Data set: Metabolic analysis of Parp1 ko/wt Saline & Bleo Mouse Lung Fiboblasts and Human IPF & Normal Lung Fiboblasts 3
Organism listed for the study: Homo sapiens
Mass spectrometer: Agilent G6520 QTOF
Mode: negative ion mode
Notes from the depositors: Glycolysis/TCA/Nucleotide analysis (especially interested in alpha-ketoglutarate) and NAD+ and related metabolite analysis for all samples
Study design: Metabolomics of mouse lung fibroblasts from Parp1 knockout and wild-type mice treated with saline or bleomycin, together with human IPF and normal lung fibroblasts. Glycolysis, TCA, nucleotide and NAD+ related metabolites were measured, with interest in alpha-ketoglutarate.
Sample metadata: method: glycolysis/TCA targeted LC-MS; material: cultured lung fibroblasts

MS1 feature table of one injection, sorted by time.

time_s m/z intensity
1452 1062.017 3.2e3
1452 330.910 1.6e3
1453 755.982 9.2e2
1457 256.235 1.2e3
1457 978.975 8.1e2
1458 192.953 1.4e3
1459 246.890 1.8e3
1459 230.911 1.1e3
1459 332.912 7.9e2
1460 292.889 1.1e3
1460 156.946 1.0e3
1462 984.005 1.2e3
1463 691.973 1.4e3
1464 248.881 1.2e3
1464 193.053 9.1e2
1464 1063.021 8.6e2
1465 194.937 1.0e3
1466 284.266 8.0e2
1468 330.915 1.7e3
1468 270.931 1.3e3
1468 259.918 8.2e2
1470 984.014 1.0e3
1474 176.044 1.1e3
1475 192.956 1.3e3
1476 254.959 8.7e2
1479 246.889 1.6e3
1480 285.096 1.0e3
1480 230.915 1.0e3
1481 116.967 1.0e3
1481 276.929 7.8e2
1484 176.043 8.5e2
1484 364.886 8.3e2
1485 908.051 2.1e3
1485 176.983 1.0e3
1486 248.884 1.0e3
1486 755.982 9.8e2
1488 168.911 9.0e2
1488 310.899 8.2e2
1489 270.881 1.0e3
1489 233.920 9.7e2
1493 330.911 1.5e3
1493 259.919 8.3e2
1493 982.292 7.9e2
1495 292.889 1.2e3
1495 152.938 1.1e3
1496 281.245 9.1e2
1497 981.674 8.0e2
1498 330.914 1.7e3
1498 261.060 1.2e3
1500 116.965 1.3e3
1501 136.936 2.8e3
1501 234.921 1.4e3
1502 233.923 1.3e3
1502 306.853 1.0e3
1505 984.013 1.1e3
1505 314.905 9.8e2
1506 256.236 1.1e3
1506 248.969 7.6e2
1507 288.907 1.3e3
1508 270.932 1.1e3
1509 248.973 9.0e2
1511 191.017 9.5e2
1511 259.921 7.9e2
1513 299.004 8.2e2
1514 270.879 1.1e3
1514 94.980 1.0e3
1519 116.966 1.2e3
1521 233.925 1.2e3
1526 234.922 1.2e3
1527 983.991 9.8e2
1528 156.989 1.0e3
1528 332.910 9.1e2
1534 233.922 1.4e3
1534 270.882 8.8e2
1537 156.945 1.2e3
1538 270.930 9.1e2
1540 256.233 9.6e2
1541 152.938 1.1e3
1541 208.071 8.3e2
1543 257.924 1.0e3
1544 192.954 9.7e2
1545 314.907 9.2e2
1546 984.012 1.1e3
1546 270.877 7.8e2
1547 959.979 1.3e3
1548 256.237 9.2e2
1548 270.935 8.3e2
1548 193.052 7.9e2
1551 176.983 1.1e3
1551 364.891 8.9e2
1551 194.942 8.3e2
1552 230.916 1.0e3
1554 249.037 2.0e3
1554 192.956 1.1e3
1555 336.897 1.7e3
1555 191.019 8.3e2
1556 332.913 1.1e3
1556 248.969 8.1e2
1557 285.099 1.1e3
1557 176.044 9.8e2
